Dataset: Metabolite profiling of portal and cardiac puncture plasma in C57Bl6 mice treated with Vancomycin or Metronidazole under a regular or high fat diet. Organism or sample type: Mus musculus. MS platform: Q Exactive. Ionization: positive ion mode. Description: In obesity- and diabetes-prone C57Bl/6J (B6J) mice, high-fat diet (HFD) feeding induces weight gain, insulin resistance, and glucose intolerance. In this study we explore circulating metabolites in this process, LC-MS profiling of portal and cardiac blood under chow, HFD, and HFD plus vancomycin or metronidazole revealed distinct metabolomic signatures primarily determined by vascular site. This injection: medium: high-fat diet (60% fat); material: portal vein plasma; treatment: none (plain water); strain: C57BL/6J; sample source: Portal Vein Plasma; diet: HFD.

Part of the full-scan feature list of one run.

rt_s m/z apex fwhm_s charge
682 167.012 8.6e5 2 -
682 100.075 1.9e5 115 -
683 163.132 7.3e5 126 -
683 102.127 2.2e6 2 -
683 135.101 2.5e5 60 -
684 128.070 1.6e5 13 1
686 125.985 8.6e5 13 -
690 167.012 7.6e5 8 -
690 171.148 5.6e5 7 -
692 179.127 1.7e6 6 2
692 357.247 6.6e5 6 1
693 102.127 2.1e6 22 -
694 171.148 5.7e5 4 -
695 171.148 5.2e5 1 -
695 167.012 7.3e5 3 -
696 75.099 4.4e5 2 -
698 128.070 1.6e5 4 -
698 167.012 7.5e5 4 -
700 79.021 2.4e6 2 -
701 125.985 8.1e5 5 -
701 171.148 5.7e5 2 -
701 128.070 1.5e5 3 -
702 132.101 1.9e5 208 -
703 167.012 7.7e5 4 -
706 125.985 8.1e5 5 -
706 167.012 7.9e5 7 -
706 185.127 3.5e5 6 2
706 128.070 1.6e5 9 -
707 102.127 2.0e6 2 -
707 369.247 1.4e5 6 1
709 171.148 5.6e5 8 -
709 135.101 2.1e5 10 -
711 102.127 2.0e6 24 -
713 75.100 4.3e5 1 -
714 128.070 1.4e5 3 -
715 171.148 5.7e5 10 -
716 214.078 1.6e5 13 -
718 79.021 2.5e6 1 -
718 128.070 1.6e5 1 -
721 125.985 8.3e5 19 -
721 167.012 7.7e5 13 -
722 84.959 1.8e5 10 -
723 171.148 5.3e5 4 -
724 79.021 2.3e6 2 -
726 146.164 8.5e5 56 -
729 79.021 2.5e6 2 -
730 79.021 2.3e6 2 -
730 171.148 5.3e5 4 -
730 128.070 1.7e5 25 -
730 84.959 1.7e5 28 -
731 214.099 1.5e5 33 -
733 167.012 7.2e5 11 -
733 171.148 5.5e5 4 -
735 79.021 2.5e6 3 -
736 171.148 5.3e5 2 -
737 75.099 4.3e5 1 -
737 135.101 2.3e5 54 -
737 146.164 8.2e5 83 -
738 125.985 8.3e5 20 -
738 171.148 5.6e5 2 -
739 214.080 1.6e5 19 -
741 167.012 7.0e5 9 -
741 79.021 2.4e6 1 1
742 171.148 5.4e5 2 -
742 75.099 3.7e5 1 -
744 79.021 2.5e6 5 -
744 102.127 1.8e6 4 -
745 171.148 5.4e5 5 -
747 79.021 2.3e6 1 -
748 75.100 3.5e5 1 -
748 128.070 1.6e5 7 1
749 171.148 5.2e5 1 -
750 167.012 6.7e5 7 -
751 128.070 1.6e5 4 1
752 75.100 3.6e5 1 -
754 171.148 5.5e5 6 -
754 79.021 2.5e6 2 -
758 79.021 2.4e6 4 -
758 102.127 1.9e6 17 -
758 84.959 1.7e5 99 -
759 171.148 5.3e5 3 -
759 125.985 7.8e5 40 -
760 79.021 2.6e6 2 -
760 171.148 5.2e5 4 -
764 79.021 2.5e6 2 -
766 167.012 7.1e5 7 -
766 171.148 5.7e5 14 -
766 79.021 2.5e6 2 -
766 102.127 1.8e6 6 -
767 128.070 1.6e5 15 1
769 167.012 6.7e5 8 -
769 102.127 1.7e6 2 -
770 128.070 1.5e5 3 -
771 79.021 2.4e6 3 -
772 214.080 1.4e5 22 -
772 279.684 1.7e5 8 -
773 79.021 2.4e6 3 -
773 128.070 1.4e5 2 -
775 135.101 2.4e5 7 -
777 128.070 1.4e5 3 1
781 128.070 1.5e5 4 -
781 102.127 1.8e6 2 -
781 171.148 5.6e5 4 -
782 79.021 2.4e6 3 -
782 167.012 6.7e5 9 -
783 102.127 1.8e6 4 -
783 128.070 1.6e5 6 -
785 214.077 1.6e5 83 -
785 79.021 2.4e6 3 -
785 167.012 6.6e5 2 -
786 79.021 2.5e6 3 -
786 214.099 1.6e5 73 -
788 125.985 7.2e5 23 -
789 171.148 5.6e5 8 -
789 167.012 6.5e5 18 -
789 128.070 1.6e5 4 -
790 102.127 1.9e6 15 -
792 79.021 2.4e6 8 -
793 100.075 1.8e5 15 -
795 171.148 5.8e5 4 -
797 171.148 5.5e5 3 -
798 79.021 2.2e6 2 -
799 171.148 5.5e5 3 -
802 126.054 2.3e5 295 -
804 128.070 1.6e5 15 -
804 167.012 5.7e5 1 -
804 214.077 1.8e5 85 -
806 75.100 3.4e5 2 -
809 102.127 1.8e6 6 -
809 167.012 6.4e5 5 -
810 79.021 2.1e6 1 -
811 100.075 1.9e5 50 -
814 102.127 1.7e6 5 -
814 128.070 1.7e5 19 -
816 171.148 5.3e5 6 -
816 79.021 2.1e6 1 -
818 167.012 6.2e5 1 -
819 79.021 2.2e6 7 -
819 135.101 2.5e5 53 -
820 171.148 5.4e5 2 -
821 163.132 7.4e5 72 -
822 214.080 1.7e5 10 -
823 171.148 5.3e5 2 -
824 102.127 1.8e6 50 -
824 167.012 6.4e5 5 -
828 129.101 3.2e5 3 -
829 128.070 1.7e5 26 -
829 167.012 6.8e5 9 -
829 196.153 2.3e5 388 -
829 129.101 3.6e5 3 -
830 79.021 1.9e6 1 -
831 125.985 7.4e5 7 -
833 171.148 5.6e5 10 -
834 135.101 2.3e5 5 -
835 167.012 6.3e5 1 -
837 214.097 1.7e5 21 -
839 171.148 5.3e5 2 -
842 171.148 5.5e5 5 -
843 214.098 1.7e5 8 -
843 79.021 2.1e6 2 -
843 167.012 6.0e5 14 -
847 75.100 4.0e5 1 -
848 171.148 5.3e5 3 -
849 79.021 2.0e6 2 -
851 214.080 1.5e5 7 -
851 167.012 6.2e5 5 -
853 128.070 1.5e5 3 -
853 214.097 1.7e5 7 -
854 214.080 1.4e5 3 -
856 128.070 1.8e5 2 -
859 100.075 1.8e5 30 -
859 79.021 2.0e6 3 -
859 128.070 1.5e5 13 -
859 167.012 6.5e5 13 -
860 214.080 1.4e5 8 -
861 79.021 2.1e6 4 -
863 79.021 1.9e6 2 -
865 214.097 1.5e5 5 1
868 171.148 5.1e5 4 -
871 171.148 5.2e5 1 -
871 79.021 1.9e6 10 -
873 171.148 5.2e5 3 -
873 214.099 1.6e5 28 -
873 75.099 4.1e5 13 -
873 128.070 1.4e5 4 -
876 102.127 1.6e6 2 -
876 84.959 1.5e5 103 -
877 163.132 6.8e5 1 -
877 171.148 5.2e5 3 -
878 126.054 2.3e5 5 -
881 79.021 2.0e6 3 -
885 79.021 1.9e6 2 -
885 102.127 1.9e6 29 -
887 125.986 7.4e5 20 -
887 110.019 1.5e5 1 -
888 182.984 1.4e6 229 -
888 167.012 6.6e5 30 -
889 214.098 1.6e5 37 -
889 135.101 2.4e5 59 -
889 126.054 2.3e5 10 -
890 75.100 3.6e5 1 -
893 79.021 1.9e6 9 -
894 171.148 5.4e5 3 -
896 171.148 4.9e5 2 -
897 214.080 1.5e5 11 -
897 171.148 5.2e5 4 -
898 79.021 1.9e6 7 -
898 167.012 6.3e5 4 -
898 100.075 1.8e5 66 -
903 125.985 7.1e5 8 -
903 171.148 5.3e5 16 -
904 79.021 1.9e6 10 -
905 167.012 6.5e5 19 -
905 75.100 3.3e5 1 -
912 206.151 7.5e5 8 2
914 79.021 1.7e6 3 -
916 79.021 1.6e6 1 -
917 128.070 1.6e5 62 -
917 102.127 1.8e6 20 -
918 171.148 5.1e5 3 -
922 171.148 5.2e5 3 -
924 102.127 1.6e6 2 -
925 79.021 1.7e6 1 -
927 214.080 1.6e5 22 -
928 79.021 1.7e6 2 -
929 171.148 5.0e5 7 -
930 79.021 1.6e6 2 -
930 171.148 5.1e5 4 -
934 79.021 1.7e6 1 -
935 79.021 1.7e6 4 -
937 171.148 5.2e5 4 -
938 128.070 1.5e5 14 -
941 75.100 3.7e5 1 -
942 102.127 1.8e6 13 -
942 171.148 4.9e5 3 -
944 171.148 5.0e5 2 -
945 79.021 1.7e6 9 -
945 100.075 2.0e5 16 -
946 102.127 1.7e6 4 -
946 167.012 6.7e5 36 -
948 171.148 4.9e5 6 -
951 102.127 1.9e6 10 -
951 79.021 1.7e6 4 -
953 79.021 1.6e6 2 -
953 79.021 1.5e6 1 -
956 79.021 1.6e6 1 -
958 79.021 1.6e6 1 -
958 167.012 6.1e5 2 -
